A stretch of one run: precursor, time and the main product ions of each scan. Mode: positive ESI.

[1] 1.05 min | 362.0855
high, over 25% at m/z 136.0625; 362.0892.
mid, 5 to 25% at m/z 137.0647; 163.0872; 200.0045.
low, up to 5% at m/z 89.0604; 97.0260; 100.0210; 119.0398; 136.0347; 150.0814; 162.1089; 166.0810; 228.9836; 234.8576; 244.9236; 252.0085; 291.1208; 318.9999; 339.2363; 344.9338; 359.3766.

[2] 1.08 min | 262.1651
high, over 25% at m/z 262.1667.
mid, 5 to 25% at m/z 85.0295; 145.0537; 146.0485; 151.0739; 165.0149; 183.0168; 211.0119; 219.0417; 221.9783.
low, up to 5% at m/z 148.0464; 173.0766; 214.9383.

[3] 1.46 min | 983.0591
high, over 25% at m/z 922.0134.
mid, 5 to 25% at m/z 433.8787; 525.7748; 709.9673; 790.0146; 808.0157; 814.8367; 922.9280; 923.0156.
low, up to 5% at m/z 375.9766; 443.9622; 450.4859; 453.9516; 476.0507; 539.5812; 543.9460; 643.7729; 654.9470; 671.0351; 788.0505; 796.1680; 921.8416.

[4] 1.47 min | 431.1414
high, over 25% at m/z 137.0447.
mid, 5 to 25% at m/z 138.0497; 197.0085; 200.9696; 201.0700; 222.0417; 254.9213; 272.0216; 286.0946; 291.0519; 304.1333; 312.9081; 331.2199; 341.1644; 350.1569; 371.9807; 385.2358; 386.9540; 401.9137; 429.0238.
low, up to 5% at m/z 313.1938; 386.2166.

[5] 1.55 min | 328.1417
high, over 25% at m/z 264.1273; 292.1158; 310.1316; 328.1415.
mid, 5 to 25% at m/z 87.0302; 116.0323; 120.0793; 155.9459; 162.0909; 174.0832; 198.0891; 208.1033; 210.0903; 240.0202; 246.1227; 248.9521; 254.0979; 282.1335; 293.1147; 297.0351; 310.0942; 311.1328.

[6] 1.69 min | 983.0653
high, over 25% at m/z 922.0084.
mid, 5 to 25% at m/z 223.1284; 249.9250; 321.9320; 433.9492; 473.6896; 526.5167; 556.7480; 568.1716; 686.7707; 696.9807; 766.7589; 794.9515; 860.9691; 871.6426; 884.2670; 921.7796; 921.8261; 921.9196; 922.1473; 923.0396; 924.0282.

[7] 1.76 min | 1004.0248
high, over 25% at m/z 943.9899; 944.9888.
mid, 5 to 25% at m/z 83.0234; 84.9100; 424.9301; 444.9204; 530.0015; 530.8982; 545.9205; 547.9119; 655.6258; 663.2971; 663.7326; 710.7513; 737.5282; 792.1702; 812.4922; 833.7697; 849.2413; 944.8692; 945.8091; 970.7238.

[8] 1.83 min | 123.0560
high, over 25% at m/z 123.0555.
mid, 5 to 25% at m/z 80.0508.

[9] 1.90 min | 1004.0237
high, over 25% at m/z 943.9856; 945.0002.
mid, 5 to 25% at m/z 247.9988; 271.1888; 361.0768; 464.7762; 500.4627; 562.7307; 586.7764; 750.9333; 826.2590; 892.7595; 944.2504.
low, up to 5% at m/z 404.8917; 460.9157; 672.8987; 677.9880; 788.7200; 869.0244; 941.1040; 949.7090; 965.8061.

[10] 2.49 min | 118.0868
high, over 25% at m/z 118.0885.
mid, 5 to 25% at m/z 117.0590; 118.5095.

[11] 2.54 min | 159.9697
high, over 25% at m/z 83.0225; 97.9685; 132.0805; 141.9618; 159.9719.
mid, 5 to 25% at m/z 83.0865; 114.9740; 128.0175; 131.0717; 131.9796; 142.0620; 143.0684.

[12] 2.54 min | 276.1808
high, over 25% at m/z 276.1834.
mid, 5 to 25% at m/z 85.0259; 132.0125; 132.9713; 133.0853; 140.9846; 144.1016; 145.0506; 146.0850; 165.9534; 167.0184; 217.1166; 229.0953; 230.0184; 230.9605; 244.0289.

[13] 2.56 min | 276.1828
high, over 25% at m/z 276.1832.
mid, 5 to 25% at m/z 85.0317; 86.0057; 129.1002; 144.1007; 148.0910; 157.0006; 175.1018; 184.9501; 197.1047; 199.0949; 206.9978; 215.0613; 217.1066; 222.9144; 224.9066; 225.1044; 229.0912; 235.9939; 242.0306; 242.9958; 251.9877.

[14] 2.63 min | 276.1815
high, over 25% at m/z 276.1821.
mid, 5 to 25% at m/z 85.0309; 85.0824; 115.0747; 128.0252; 132.9631; 144.1016; 145.0476; 167.0725; 199.0936; 200.0959; 211.9286; 217.1102; 234.0136; 251.9916.
low, up to 5% at m/z 103.0419; 146.0516; 160.1174; 183.0874; 200.9836; 206.9883; 266.0124.

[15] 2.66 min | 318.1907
high, over 25% at m/z 318.1938.
mid, 5 to 25% at m/z 86.0995; 97.0691; 110.0716; 112.0326; 115.0761; 120.0814; 121.0848; 136.0712; 157.0898; 173.0573; 187.1086; 190.0886; 196.0887; 214.9815; 231.0563; 251.0522; 252.0828; 261.1514; 280.0021; 304.0411; 314.1785.

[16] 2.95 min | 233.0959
high, over 25% at m/z 216.0744; 233.0988.
mid, 5 to 25% at m/z 99.0274; 130.0525; 130.0662; 141.0306; 148.0555; 154.0540; 160.9910; 163.9646; 176.0124; 181.0074; 192.9955; 197.0202; 206.0477; 216.0324; 221.0616; 228.2476.

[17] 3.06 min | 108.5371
high, over 25% at m/z 86.9793; 87.0037; 93.9522; 96.0083.

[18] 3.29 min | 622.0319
high, over 25% at m/z 622.0303.
mid, 5 to 25% at m/z 243.9393; 289.9412; 331.9575; 393.9709; 398.9437; 540.0058.
low, up to 5% at m/z 129.1001; 149.9572; 153.1205; 224.1088; 245.9400; 259.2156; 307.9671; 329.7400; 333.1687; 346.9242; 413.9836; 471.7023; 485.3094; 502.1647; 619.7767.

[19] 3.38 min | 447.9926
high, over 25% at m/z 86.0976; 110.0726; 129.1059; 187.1433; 215.1394; 394.7111.
mid, 5 to 25% at m/z 127.0904; 152.0783; 173.1266; 177.1017; 185.0963; 200.1460; 233.1378; 290.9020; 297.1483; 339.2018; 370.6950; 373.1237; 409.4974; 413.1881; 415.9051; 443.9849.

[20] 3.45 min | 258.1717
high, over 25% at m/z 258.1700.
mid, 5 to 25% at m/z 85.0297; 149.0170; 154.9421; 172.0913; 179.1240; 180.0682; 184.9814; 193.0751; 199.0942; 212.0762; 213.0709; 219.9253; 221.0251; 243.0150.
low, up to 5% at m/z 167.0236; 181.0396; 223.0941.

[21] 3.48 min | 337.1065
high, over 25% at m/z 337.1029.
mid, 5 to 25% at m/z 95.0496; 120.0798; 145.0500; 167.0755; 171.0921; 184.0510; 216.1390; 223.1541; 248.0451; 249.0167; 258.1237; 259.1400; 271.0740; 275.1223; 282.0280; 296.9535; 300.1206; 309.0685; 313.0385; 313.9424; 320.0605.

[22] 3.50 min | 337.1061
high, over 25% at m/z 337.1050.
mid, 5 to 25% at m/z 84.0823; 86.0990; 92.9915; 104.0531; 111.0687; 135.0048; 166.0858; 188.0404; 200.0027; 202.9689; 215.0484; 229.1234; 235.0377; 256.9929; 267.0587; 295.0652; 297.1511; 329.2183; 334.9415; 335.1282; 335.2390.

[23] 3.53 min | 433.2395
high, over 25% at m/z 84.0444; 86.0964; 88.0784; 129.0940; 147.1163; 201.0128; 255.0049; 263.0839; 280.1297; 342.2504; 344.2025; 376.2304; 379.7074; 382.9527; 416.8544; 418.7734; 419.2816; 424.2527; 426.8567; 429.2257; 431.1542; 431.1893.

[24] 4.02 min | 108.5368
high, over 25% at m/z 98.5126.
mid, 5 to 25% at m/z 87.0053; 96.0094; 97.5169; 105.5092.
low, up to 5% at m/z 104.2966; 106.4426.

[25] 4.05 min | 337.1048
high, over 25% at m/z 337.1035.
mid, 5 to 25% at m/z 120.0811; 137.0666; 152.1163; 159.0288; 166.0082; 166.9838; 168.9713; 186.9643; 187.1219; 223.0638; 233.0840; 249.0926; 251.0283; 254.0059; 271.0171; 279.0348; 282.8980; 291.1374; 293.0979; 298.7835.
low, up to 5% at m/z 223.9767.

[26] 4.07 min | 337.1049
high, over 25% at m/z 337.1055.
mid, 5 to 25% at m/z 156.1034; 161.0314; 166.0895; 171.1069; 179.0529; 188.9761; 191.0317; 193.0003; 200.0047; 211.9893; 246.9875; 247.1735; 255.1040; 264.0423; 275.9501; 289.2029; 293.1305; 310.0295; 316.0642; 335.0361; 335.1370.

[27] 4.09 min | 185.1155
high, over 25% at m/z 185.1155.
mid, 5 to 25% at m/z 102.0930; 102.9676; 120.9974; 131.0008; 135.9427; 154.9998; 157.9855; 163.1163; 163.9433; 176.9677; 178.9725; 179.9556.
low, up to 5% at m/z 156.0072; 160.9722.

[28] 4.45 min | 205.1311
high, over 25% at m/z 205.1300.
mid, 5 to 25% at m/z 107.0685; 132.9802; 145.1873; 152.9984; 178.1210; 192.9300; 193.0184.

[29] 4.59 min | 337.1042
high, over 25% at m/z 337.1036.
mid, 5 to 25% at m/z 118.9084; 124.0511; 152.0862; 158.0120; 174.9964; 211.0104; 227.9738; 229.0000; 237.1430; 254.0723; 260.0989; 261.1702; 262.0978; 273.0469; 295.1242; 335.1859.
low, up to 5% at m/z 225.0114; 228.0543; 237.0003; 292.1968; 312.9965.

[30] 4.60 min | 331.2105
high, over 25% at m/z 331.2082.
mid, 5 to 25% at m/z 149.0585; 248.0158; 329.1955.
low, up to 5% at m/z 107.0695; 127.1089; 139.1060; 140.0739; 155.1091; 163.0036; 184.8945; 192.0336; 192.9884; 206.0059; 230.8827; 256.0020; 289.1145; 293.9898; 303.0726; 315.1579; 316.1098; 328.6752.

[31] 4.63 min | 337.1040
high, over 25% at m/z 337.1051.
mid, 5 to 25% at m/z 137.0028; 156.8876; 174.9898; 177.0670; 188.9759; 207.0253; 224.0750; 232.0357; 235.0710; 252.9788; 265.0790; 266.0818; 269.0286; 276.0768; 282.0300; 282.9993; 283.0268; 292.0689; 313.1938; 313.9655; 335.2047.

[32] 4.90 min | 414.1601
high, over 25% at m/z 122.0283; 233.1219; 254.1256; 275.1307; 284.1339; 293.1390; 299.1401.
mid, 5 to 25% at m/z 124.0253; 197.1084; 211.1058; 224.1008; 225.1052; 239.1194; 240.1293; 247.1171; 272.1137; 281.1334; 282.1400; 287.1357; 349.0016; 353.6504; 354.1391.

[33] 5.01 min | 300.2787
high, over 25% at m/z 300.2771.
mid, 5 to 25% at m/z 112.0830; 129.1007; 130.0981; 140.1431; 163.9660; 172.0872; 178.9587; 187.0056; 204.1394; 212.9899; 219.0018; 231.1079; 236.9843; 258.1206.
low, up to 5% at m/z 148.0546; 157.0836; 163.1575; 174.0701; 206.0833; 235.9785; 257.2529.

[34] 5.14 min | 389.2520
high, over 25% at m/z 389.2518.
mid, 5 to 25% at m/z 171.0924; 202.9597; 369.0690.
low, up to 5% at m/z 80.9495; 130.0602; 142.9429; 158.9294; 188.9797; 233.1077; 241.1922; 244.9303; 247.9063; 256.0091; 256.1711; 256.9427; 287.0408; 302.9749; 316.0060; 346.9574; 351.1464; 368.7823.

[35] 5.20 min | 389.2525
high, over 25% at m/z 389.2536.
mid, 5 to 25% at m/z 109.0976; 119.0636; 125.0768; 167.0222; 191.1408; 219.9864; 245.0424; 269.0774; 320.9409; 329.1113; 372.1317; 386.8174; 387.2324.
low, up to 5% at m/z 240.0701; 296.1586; 301.0203; 306.9152; 321.1174; 323.1055; 332.9120; 377.1340.

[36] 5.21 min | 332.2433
high, over 25% at m/z 332.2460.
mid, 5 to 25% at m/z 85.0542; 149.0632; 150.0695; 192.9146; 259.0115; 265.0792; 276.9261; 297.1191; 305.0837; 313.0495.
low, up to 5% at m/z 117.0661; 171.0136; 172.0117; 180.9783; 198.9154; 208.9686; 236.0067; 255.1516; 288.0485; 315.0549; 330.2504.

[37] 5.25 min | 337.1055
high, over 25% at m/z 337.1068.
mid, 5 to 25% at m/z 168.9157; 187.9885; 192.9961; 206.9684; 212.9852; 228.9906; 251.0677; 255.0539; 265.0204; 269.0318; 281.2068; 284.0795; 287.2343; 292.0448; 296.3702; 307.0774; 309.0935; 319.1954; 320.2848; 335.1789; 335.2200.

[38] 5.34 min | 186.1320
high, over 25% at m/z 163.1158; 181.1234.
mid, 5 to 25% at m/z 83.0859; 93.0382; 113.9595; 127.0916; 144.0042; 150.0595; 155.1527; 164.1125; 180.9918; 186.1285.
low, up to 5% at m/z 146.1043; 169.0892; 181.0130; 182.1285.

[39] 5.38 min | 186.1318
high, over 25% at m/z 163.1145; 181.1290.
mid, 5 to 25% at m/z 93.0378; 107.9198; 128.9489; 137.0621; 139.9795; 145.1062; 148.0589; 163.9426; 164.1144; 167.9395; 181.9456; 182.0934; 182.1251.
low, up to 5% at m/z 77.0025; 162.9958.

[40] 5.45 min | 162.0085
high, over 25% at m/z 94.0318; 117.0322; 118.0244; 121.0940; 134.0002; 138.9552; 144.9960; 146.1018; 149.0586; 149.0757; 151.0701; 152.8920.

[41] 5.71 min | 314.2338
high, over 25% at m/z 314.2351.
mid, 5 to 25% at m/z 85.0278; 99.0786; 149.0629; 160.0735; 180.0688; 183.0887; 203.0247; 221.0508; 227.1203; 230.9893; 231.1203; 239.0476; 245.0822; 255.1098; 255.1572; 256.1006; 269.1176; 270.1080; 297.1254; 299.1351; 312.2533.

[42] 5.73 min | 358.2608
high, over 25% at m/z 85.0300; 358.2572.
mid, 5 to 25% at m/z 93.0710; 95.0868; 118.9219; 119.0868; 152.0325; 173.1338; 185.1389; 195.0277; 197.9978; 209.1047; 231.9905; 233.0034; 252.0919; 260.9769; 265.0203; 293.1314; 299.1887; 299.2508; 331.9552; 336.1695.

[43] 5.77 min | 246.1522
high, over 25% at m/z 86.9904; 88.0386; 90.0394; 95.0891; 123.1118; 142.1571; 149.0126; 149.1198; 164.0356; 168.9831; 169.0791; 185.0658; 191.0879; 200.9888; 204.9582; 206.0388; 214.9443; 219.0106; 227.2287; 229.0757.

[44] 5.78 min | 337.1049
high, over 25% at m/z 337.1033.
mid, 5 to 25% at m/z 88.0332; 141.1622; 161.1274; 169.0214; 171.0734; 195.9769; 201.9859; 205.9985; 217.0365; 228.8377; 235.0796; 245.0516; 245.1489; 245.9863; 246.8979; 263.0060; 296.2318; 299.2047; 305.0827; 318.9331; 325.1831.

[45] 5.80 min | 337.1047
high, over 25% at m/z 337.1032.
mid, 5 to 25% at m/z 86.0079; 119.0870; 121.9467; 186.9999; 204.9755; 209.1191; 217.0674; 234.9818; 237.0771; 238.9781; 241.1926; 252.8059; 267.1053; 274.2557; 281.1028; 290.9516; 306.1911; 319.1883; 335.1807; 335.2171; 335.3224.

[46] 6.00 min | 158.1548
high, over 25% at m/z 158.1565.
mid, 5 to 25% at m/z 90.9778; 102.0914; 128.9932; 131.0025; 131.9780; 133.9613; 141.9594; 146.0815.

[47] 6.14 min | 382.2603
high, over 25% at m/z 232.1207; 382.2625.
mid, 5 to 25% at m/z 85.0308; 99.0806; 144.0756; 169.0115; 176.9974; 202.9505; 238.9674; 252.8817; 255.7877; 277.0500; 299.2002; 303.1866; 312.2361; 314.1146; 320.8852; 324.9930; 332.2216; 343.2702; 368.2652; 380.1906.

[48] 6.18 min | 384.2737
high, over 25% at m/z 384.2728.
mid, 5 to 25% at m/z 85.0278; 95.0897; 135.1153; 145.0481; 163.1459; 181.0852; 348.0065.
low, up to 5% at m/z 137.1368; 176.0527; 184.9865; 206.0853; 210.1518; 227.1320; 230.2660; 234.0171; 252.1051; 308.0443; 308.9679; 329.9845; 333.1363; 341.0947.

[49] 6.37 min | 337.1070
high, over 25% at m/z 337.1027.
mid, 5 to 25% at m/z 93.0706; 116.0608; 139.9937; 157.0038; 161.0959; 161.1297; 183.9821; 216.9647; 234.9689; 235.1563; 236.9125; 240.0166; 246.9155; 282.8319; 285.0313; 287.0750; 289.2218; 290.0211; 316.9998; 322.6547.

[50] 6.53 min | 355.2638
high, over 25% at m/z 355.2686.
mid, 5 to 25% at m/z 95.0917; 115.0762; 123.0853; 133.0983; 161.1173; 169.1016; 187.1234; 245.1570; 247.1823; 255.1708; 259.1701; 260.0435; 263.1949; 267.9289; 270.9802; 292.0830; 294.0003; 307.1216; 310.0565; 337.2462; 342.1400.

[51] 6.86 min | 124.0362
high, over 25% at m/z 124.0388.
mid, 5 to 25% at m/z 80.0505; 96.0454.

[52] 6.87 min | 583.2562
high, over 25% at m/z 583.2556.
mid, 5 to 25% at m/z 184.0750; 251.1163; 343.1269.
low, up to 5% at m/z 197.1061; 223.0924; 226.1193; 283.1102; 344.1310; 402.1903; 436.1880; 480.1756; 495.1577; 495.2053; 496.2024; 508.2063; 509.2100; 553.2106; 566.2417; 566.3246; 568.2342; 569.2357.

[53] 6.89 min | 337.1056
high, over 25% at m/z 337.1064.
mid, 5 to 25% at m/z 115.0574; 143.0864; 147.1188; 149.0574; 155.0579; 174.9961; 191.1063; 205.9973; 229.9999; 237.1652; 249.0185; 263.0817; 289.1562; 293.1190; 294.1145; 306.9333; 313.0260; 313.1809; 326.0732; 331.2102; 335.2180.

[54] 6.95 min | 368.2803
high, over 25% at m/z 368.2829.
mid, 5 to 25% at m/z 85.0296; 149.1012; 189.1765; 210.8349; 259.0043; 264.9300; 366.2492.
low, up to 5% at m/z 109.0247; 123.1078; 135.1171; 167.9669; 178.0150; 204.1149; 219.0697; 251.0786; 253.1847; 277.1295; 285.0058; 288.9297; 329.9219; 352.2202.

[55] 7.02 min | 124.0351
high, over 25% at m/z 98.0114; 111.9868; 113.9637.

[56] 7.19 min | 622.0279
high, over 25% at m/z 622.0299.
mid, 5 to 25% at m/z 393.9779; 540.0135; 619.4031.
low, up to 5% at m/z 132.0862; 164.9682; 207.9443; 243.9416; 283.9851; 304.9306; 329.9583; 336.2258; 371.4483; 418.9566; 437.2065; 477.9945; 491.2268; 558.0197; 569.9495; 589.1281; 602.3723; 620.3571.

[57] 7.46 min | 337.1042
high, over 25% at m/z 335.2207; 337.1034.
mid, 5 to 25% at m/z 81.0690; 83.0861; 170.2050; 223.0546; 240.1073; 249.9715; 250.9943; 257.0912; 264.9007; 282.9548; 292.9062; 298.9642; 304.1899; 305.0839; 315.1506; 335.1365.
low, up to 5% at m/z 118.0172; 264.1438.

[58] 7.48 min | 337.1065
high, over 25% at m/z 337.1063.
mid, 5 to 25% at m/z 251.2640; 291.1387; 335.2140.
low, up to 5% at m/z 80.9899; 145.0305; 163.0337; 184.0759; 196.9534; 207.1019; 209.1149; 227.1870; 253.1073; 263.0786; 281.1331; 286.0250; 294.8943; 297.0612; 306.8942; 324.0434; 327.0429; 335.1751.

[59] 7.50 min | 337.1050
high, over 25% at m/z 337.1055.
mid, 5 to 25% at m/z 112.9933; 115.0528; 149.0150; 185.0188; 192.0050; 220.9659; 293.9770; 308.8975; 331.2244; 335.1402; 335.2303.
low, up to 5% at m/z 81.9213; 119.0867; 135.0034; 174.0367; 177.0153; 227.1408; 279.1122; 284.1260; 288.0050; 307.9846.

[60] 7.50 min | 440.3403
high, over 25% at m/z 440.3375.
mid, 5 to 25% at m/z 85.0275; 438.1947.
low, up to 5% at m/z 95.0830; 129.0525; 135.1213; 153.1069; 157.0477; 171.1079; 177.1263; 206.0641; 230.9406; 284.9482; 300.0334; 334.9899; 350.3484; 359.1613; 365.0177; 412.1029; 422.7578; 437.2007; 438.1152.

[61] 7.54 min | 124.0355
high, over 25% at m/z 79.0586; 81.0680; 99.0053; 124.0386.
mid, 5 to 25% at m/z 99.9390.

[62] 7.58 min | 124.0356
high, over 25% at m/z 80.0484; 124.0356.

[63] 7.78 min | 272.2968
high, over 25% at m/z 272.2984.
mid, 5 to 25% at m/z 101.0662; 129.0661; 136.9353; 153.0987; 163.1512; 178.9869; 179.0314; 184.0691; 189.8875; 192.9812; 227.9505; 228.9725; 229.9849; 231.1305; 233.9225; 246.9678; 254.2814; 255.2682.
low, up to 5% at m/z 192.9415; 197.0448.

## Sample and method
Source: Mus musculus
Acquired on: maXis
Material: placenta
Data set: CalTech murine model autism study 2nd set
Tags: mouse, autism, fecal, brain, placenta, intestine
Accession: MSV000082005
